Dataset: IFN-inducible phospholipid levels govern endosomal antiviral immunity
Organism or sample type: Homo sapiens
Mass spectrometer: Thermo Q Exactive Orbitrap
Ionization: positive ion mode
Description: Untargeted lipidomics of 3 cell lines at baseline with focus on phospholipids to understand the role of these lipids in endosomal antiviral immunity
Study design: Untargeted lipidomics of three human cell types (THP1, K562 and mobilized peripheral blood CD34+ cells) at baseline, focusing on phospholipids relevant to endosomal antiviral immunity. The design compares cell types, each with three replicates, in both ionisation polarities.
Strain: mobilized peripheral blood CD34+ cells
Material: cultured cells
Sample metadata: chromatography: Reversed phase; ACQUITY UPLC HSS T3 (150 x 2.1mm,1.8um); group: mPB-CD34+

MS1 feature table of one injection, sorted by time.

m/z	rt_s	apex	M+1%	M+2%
186.9121	259	1.5e4	-	-
271.2745	259	1.1e4	-	-
127.1280	260	7.8e3	-	-
426.3428	261	2.0e4	-	-
292.2847	262	5.3e4	-	-
275.2583	262	5.1e4	-	-
355.2151	262	4.6e4	-	-
372.2416	262	4.0e4	-	-
471.3214	262	2.2e4	-	-
377.1969	262	1.9e4	-	-
221.1175	262	9.4e3	-	-
156.0788	262	6.6e3	-	-
204.9399	263	6.7e3	-	-
141.1329	263	1.3e4	-	-
216.0910	263	8.9e3	-	-
220.0939	263	7.3e3	-	-
205.1106	263	6.7e3	-	-
221.1538	265	8.2e3	-	-
183.1494	265	6.8e3	-	-
270.3157	265	4.1e4	18	-
156.0422	265	7.8e3	-	-
319.2846	267	1.2e5	18	-
416.2679	267	1.1e5	19	-
336.3110	267	1.1e5	18	-
357.1473	267	4.3e4	21	-
223.0639	267	3.2e4	-	-
600.4685	267	2.4e4	-	-
515.3480	267	2.3e4	-	-
680.4249	267	2.0e4	-	-
382.3166	267	1.8e4	-	-
477.1061	267	6.5e3	-	-
556.4424	267	3.9e4	-	-
636.3992	267	3.0e4	-	-
343.1543	267	1.9e4	-	-
401.2073	267	1.5e4	-	-
297.0827	267	1.4e4	-	-
365.1362	267	1.2e4	-	-
429.2896	267	1.0e4	-	-
283.2269	267	8.8e3	-	-
239.9779	267	7.1e3	-	-
460.2942	268	1.1e5	24	-
468.3900	268	7.2e4	32	-
380.3374	268	6.8e4	19	-
363.3106	268	4.6e4	-	-
512.4164	268	4.6e4	-	-
163.0755	268	3.2e4	-	-
592.3729	268	2.4e4	-	-
567.3290	268	1.3e4	-	-
504.3206	269	9.3e4	20	-
424.3635	269	8.2e4	21	-
548.3468	269	4.8e4	-	-
169.1641	269	8.1e3	-	-
360.1806	269	6.7e3	-	-
318.3005	270	1.1e4	-	-
141.1461	270	6.5e3	-	-
528.3381	271	8.2e3	-	-
338.2902	271	7.7e3	-	-
285.2903	272	3.3e4	-	-
704.5150	272	9.5e3	-	-
321.2638	272	9.2e3	-	-
344.9846	272	6.5e3	-	-
132.1809	272	6.5e3	-	-
210.1967	273	7.1e3	-	-
144.9824	273	6.5e3	-	-
219.1746	274	1.2e4	-	-
362.9572	274	6.8e3	-	-
169.1773	276	9.6e3	-	-
274.2742	276	1.1e5	18	-
288.2535	276	2.3e4	-	-
752.5160	276	1.9e4	-	-
660.4894	276	1.7e4	-	-
237.1375	276	7.6e3	-	-
516.2086	276	7.6e3	-	-
515.0077	278	6.6e3	-	-
634.9274	278	6.6e3	-	-
440.2681	279	3.0e4	-	-
708.4897	279	2.5e4	-	-
603.2932	279	2.4e4	-	-
616.4634	280	3.0e4	31	-
235.1696	280	1.4e4	-	-
182.1654	280	6.5e3	-	-
228.1597	280	6.4e3	-	-
495.4269	281	9.8e3	-	-
568.8889	281	9.4e3	-	-
612.4134	281	9.2e3	82	-
590.3990	282	1.7e4	63	-
225.1851	282	9.0e3	-	-
664.4633	283	3.5e4	42	-
179.0354	283	2.0e4	-	-
227.2118	283	7.2e3	-	-
223.1541	283	6.6e3	-	-
572.4371	284	4.4e4	31	-
126.0915	285	6.9e3	-	-
317.1152	285	6.8e3	-	-
200.2010	287	8.6e3	-	-
528.4109	287	4.6e4	31	-
313.1434	287	4.4e4	20	-
620.4368	287	3.4e4	46	-
568.3875	287	1.8e4	-	-
335.1256	287	1.8e4	-	-
181.0330	287	7.9e3	-	-
162.0089	287	7.1e3	-	-
520.3325	287	6.9e3	-	-
173.1173	287	6.5e3	-	-
265.2164	289	9.1e3	-	-
246.2428	289	8.1e3	-	-
132.0961	289	7.7e3	-	-
196.1811	289	7.5e3	-	-
546.3741	289	2.1e4	68	-
241.2163	289	1.6e4	-	-
987.6649	289	1.1e4	-	-
139.0868	289	8.2e3	-	-
496.9003	289	7.5e3	-	-
187.1443	289	7.4e3	-	-
305.1573	289	7.4e3	-	-
239.1642	289	6.6e3	-	-
170.2273	290	4.4e4	-	-
212.2373	290	2.5e4	-	-
141.1329	290	1.4e4	-	-
168.9777	290	1.0e4	-	-
157.0974	290	9.0e3	-	-
155.1005	290	6.8e3	-	-
126.0912	290	6.7e3	-	-
134.0966	290	6.7e3	-	-
457.3034	290	6.7e3	-	-
524.3614	291	2.5e4	69	-
1030.6888	291	1.1e4	-	-
578.9036	291	1.0e4	-	-
151.1232	291	7.6e3	-	-
576.4107	292	3.9e4	31	-
162.1279	292	1.8e4	-	-
304.4491	292	1.0e4	-	-
481.3381	292	9.7e3	-	-
284.8893	292	7.7e3	-	-
168.1133	292	6.8e3	-	-
484.3847	293	5.5e4	25	-
502.3482	293	3.8e4	53	-
986.6623	293	2.1e4	-	-
459.3253	293	8.8e3	-	-
257.2670	293	6.7e3	-	-
141.1339	294	1.2e4	-	-
362.9572	294	6.7e3	-	-
300.2900	294	7.3e4	24	-
358.3431	294	1.4e4	-	-
371.1628	296	5.5e4	-	-
436.3088	296	2.6e4	50	-
491.1219	296	6.9e3	-	-
268.2636	296	5.8e4	-	-
429.3804	296	4.6e4	-	-
480.3353	296	4.4e4	68	-
942.6359	296	4.3e4	50	18
532.3848	296	4.1e4	39	-
132.1420	296	3.8e4	-	-
366.2850	296	2.5e4	-	-
393.3091	296	2.1e4	-	-
317.1153	296	1.1e4	-	-
443.3054	296	1.1e4	-	-
251.2604	296	8.0e3	-	-
424.3634	296	7.5e3	-	-
139.0391	296	7.3e3	-	-
400.3510	296	7.2e3	-	-
207.1382	296	6.9e3	-	-
209.0810	298	1.2e5	12	-
301.1413	298	7.5e4	20	-
191.0704	298	6.3e4	14	-
440.3585	298	5.7e4	26	-
458.3219	298	4.8e4	60	-
167.0340	298	2.1e4	-	-
366.2643	298	1.8e4	-	-
190.0499	298	1.3e4	-	-
337.2125	298	8.0e3	-	-
380.2798	298	7.7e3	-	-
265.1434	298	6.8e3	-	-
181.1224	298	6.5e3	-	-
610.3718	298	2.2e4	-	-
223.0967	298	1.7e4	-	-
372.1663	298	1.0e4	-	-
141.0914	298	8.9e3	-	-
387.1367	298	8.2e3	-	-
421.3352	298	7.1e3	-	-
898.6097	300	8.0e4	53	13
299.2583	300	1.2e4	-	-
341.3051	300	1.2e4	-	-
159.0418	300	3.5e4	-	-
354.2767	300	3.0e4	-	-
368.2926	300	2.9e4	-	-
412.3210	300	2.5e4	28	-
211.1095	300	1.9e4	-	-
787.4602	300	1.4e4	-	-
325.2253	300	1.2e4	-	-
186.1491	300	8.9e3	-	-
831.4866	300	8.2e3	-	-
216.0910	300	8.1e3	-	-
186.1854	300	6.5e3	-	-
205.0861	301	5.6e4	-	-
488.3584	301	3.2e4	-	-
160.0970	301	8.3e3	-	-
300.2020	301	7.2e3	-	-
854.5835	302	1.3e5	48	17
399.2507	302	5.6e4	17	-
396.3322	302	5.2e4	-	-
311.2218	302	3.4e4	-	-
457.3036	302	3.3e4	-	-
328.2482	302	2.8e4	-	-
486.3559	302	2.2e4	-	-
255.1592	302	1.6e4	-	-
500.3713	302	1.4e4	-	-
227.2118	302	7.7e3	-	-
598.3351	303	1.9e4	-	-
242.2844	303	1.5e4	-	-
398.3265	303	1.0e4	-	-
769.5400	304	8.4e3	-	-
284.8891	304	7.2e3	-	-
278.9313	304	7.1e3	-	-
516.2088	304	6.9e3	-	-
167.1181	304	6.7e3	-	-
210.1967	304	6.5e3	-	-
218.1907	305	7.3e3	-	-
162.0088	305	6.8e3	-	-
300.9137	305	6.5e3	-	-
444.3320	307	2.3e4	-	-
205.1106	307	7.3e3	-	-
387.3581	307	1.0e4	-	-
183.1791	307	1.0e4	-	-
768.5373	309	3.7e4	-	-
335.2792	309	3.6e4	-	-
352.3058	309	3.5e4	-	-
393.3325	309	2.1e4	-	-
570.3406	309	1.8e4	-	-
674.5047	309	1.1e4	-	-
238.2279	309	7.3e3	-	-
655.3160	309	5.8e4	-	-
237.1376	309	7.4e3	-	-
257.2670	309	7.1e3	-	-
204.1749	309	7.1e3	-	-
196.1891	311	9.0e3	-	-
298.2380	311	7.4e3	-	-
183.1494	311	6.6e3	-	-
361.3789	312	4.4e4	-	-
441.3323	312	2.6e4	-	-
400.3059	312	2.0e4	-	-
743.4342	312	1.6e4	-	-
630.4787	312	1.4e4	-	-
700.4113	312	8.5e3	-	-
221.2180	312	8.3e3	-	-
515.0080	312	8.3e3	-	-
141.1327	313	1.3e4	-	-
556.2883	313	1.2e4	-	-
183.1772	313	9.7e3	-	-
463.3424	313	7.3e3	-	-
314.2692	313	7.2e3	-	-
132.0959	313	7.0e3	-	-
132.1343	314	1.2e4	-	-
719.5053	314	7.5e3	-	-
156.1021	314	7.4e3	-	-
230.2387	314	6.8e3	-	-
230.2362	314	6.7e3	-	-
625.3139	315	6.1e4	46	-
291.2531	315	3.6e4	-	-
308.2796	315	1.8e4	-	-
362.3822	315	1.0e4	-	-
637.4614	315	1.0e4	-	-
223.1694	315	1.0e4	-	-
288.3009	315	9.2e3	-	-
333.3477	316	7.3e4	19	-
195.1857	316	5.7e4	-	-
655.3817	316	2.2e4	-	-
586.4527	316	2.1e4	-	-
699.4080	316	2.0e4	-	-
155.1490	316	1.8e4	-	-
235.2333	316	1.7e4	-	-
496.9005	316	1.0e4	-	-
249.2485	316	1.0e4	-	-
204.0526	316	9.1e3	-	-
183.1942	316	8.7e3	-	-
244.1910	316	7.6e3	-	-
216.0910	316	7.3e3	-	-
821.6024	316	6.5e3	-	-
528.2937	316	1.8e4	-	-
459.4886	316	1.2e4	-	-
683.4340	316	1.1e4	-	-
526.3953	316	9.2e3	-	-
211.1694	316	8.6e3	-	-
213.1487	316	7.3e3	-	-
163.1231	316	6.6e3	-	-
325.2271	318	1.5e4	-	-
178.0500	318	7.5e3	-	-
263.2372	318	7.2e3	-	-
283.2269	318	7.0e3	-	-
213.1853	318	6.6e3	-	-
176.1395	318	3.3e4	-	-
356.2797	318	2.2e4	-	-
448.3265	318	8.8e3	-	-
413.2896	318	6.7e3	-	-
125.0712	318	6.6e3	-	-
268.2635	320	6.7e4	22	-
524.2986	320	1.9e4	-	-
446.4319	320	1.2e4	-	-
494.3243	320	3.2e4	-	-
542.4265	320	2.0e4	-	-
344.9847	320	8.1e3	-	-
303.2894	321	2.4e4	-	-
185.1924	321	9.3e3	-	-
383.2462	322	2.1e4	-	-
595.3820	322	1.9e4	-	-
247.2270	322	1.9e4	-	-
320.3162	322	1.8e4	-	-
400.2729	322	1.7e4	-	-
639.4081	322	1.6e4	-	-
614.4839	322	1.3e4	-	-
200.2374	322	1.0e4	-	-
187.1442	322	9.0e3	-	-
385.1783	323	5.1e4	25	-
631.4531	323	1.4e4	-	-
232.2548	323	9.4e3	-	-
675.4793	323	9.0e3	-	-
864.6251	323	7.6e3	-	-
470.3690	323	6.9e3	-	-
318.3004	324	2.2e4	-	-
312.2533	324	1.3e4	-	-
141.1024	324	1.2e4	-	-
777.5765	324	1.1e4	-	-
457.3207	324	1.0e4	-	-
392.2877	324	8.4e3	-	-
195.1381	324	8.2e3	-	-
216.0909	324	7.3e3	-	-
540.4473	325	2.4e4	-	-
498.4003	325	2.2e4	-	-
611.3558	325	2.0e4	-	-
184.1827	325	1.0e4	-	-
155.2080	325	6.5e3	-	-
444.2991	326	4.5e4	-	-
732.5467	326	4.5e4	36	-
364.3421	326	3.8e4	-	-
347.3158	326	3.7e4	-	-
655.3158	326	3.0e4	-	-
496.4209	326	2.9e4	-	-
567.3295	326	2.2e4	39	-
576.3780	326	2.1e4	-	-
620.4037	326	1.2e4	-	-
596.3863	326	8.3e3	-	-
488.3254	327	3.8e4	-	-
532.3520	327	3.1e4	-	-
452.3944	327	2.3e4	-	-
408.3686	327	2.1e4	-	-
820.5989	327	1.6e4	-	-
281.2476	327	1.2e4	-	-
298.3470	327	8.3e4	23	-
544.3402	327	2.1e4	-	-
652.4179	327	1.5e4	-	-
552.3590	327	8.9e3	-	-
225.1850	327	7.8e3	-	-
612.3585	327	7.1e3	-	-
411.0938	329	2.9e4	-	-
223.0637	329	2.4e4	-	-
297.0825	329	2.4e4	-	-
520.3393	329	2.0e4	-	-
389.1118	329	1.9e4	-	-
736.5206	329	1.0e4	-	-
572.4537	329	9.5e3	-	-
776.5728	331	2.6e4	-	-
587.4269	331	2.1e4	-	-
689.5239	331	1.9e4	-	-
454.3739	331	1.8e4	-	-
551.3556	331	3.1e4	-	-
127.1253	331	1.7e4	-	-
302.9742	331	7.4e3	-	-
239.9777	331	7.3e3	-	-
192.1384	332	8.0e3	-	-
618.4211	333	8.0e3	-	-
314.2691	333	7.9e3	-	-
235.2505	333	7.2e3	-	-
157.0973	333	7.1e3	-	-
141.1341	334	1.1e4	-	-
127.1280	334	1.1e4	-	-
428.3850	335	1.1e4	-	-
238.2278	335	7.3e3	-	-
235.1695	335	7.1e3	-	-
410.3478	336	1.6e4	-	-
169.1641	336	9.2e3	-	-
529.4303	336	8.4e3	-	-
543.4006	337	5.4e4	30	-
604.4060	337	2.1e4	-	-
523.3036	337	2.0e4	41	-
403.2327	337	1.8e4	-	-
249.2486	337	1.3e4	-	-
400.3517	337	9.3e3	-	-
220.0938	337	8.8e3	-	-
515.0081	337	8.0e3	-	-
195.0878	337	7.5e3	-	-
492.3643	337	7.3e3	-	-
257.2670	337	6.8e3	-	-
507.3296	338	6.9e4	34	-
688.5206	338	5.5e4	-	-
672.5257	338	1.1e4	-	-
692.4941	338	1.0e4	-	-
186.1854	338	7.7e3	-	-
922.6663	338	7.4e3	-	-
214.1803	338	7.2e3	-	-
544.3401	338	8.9e4	28	-
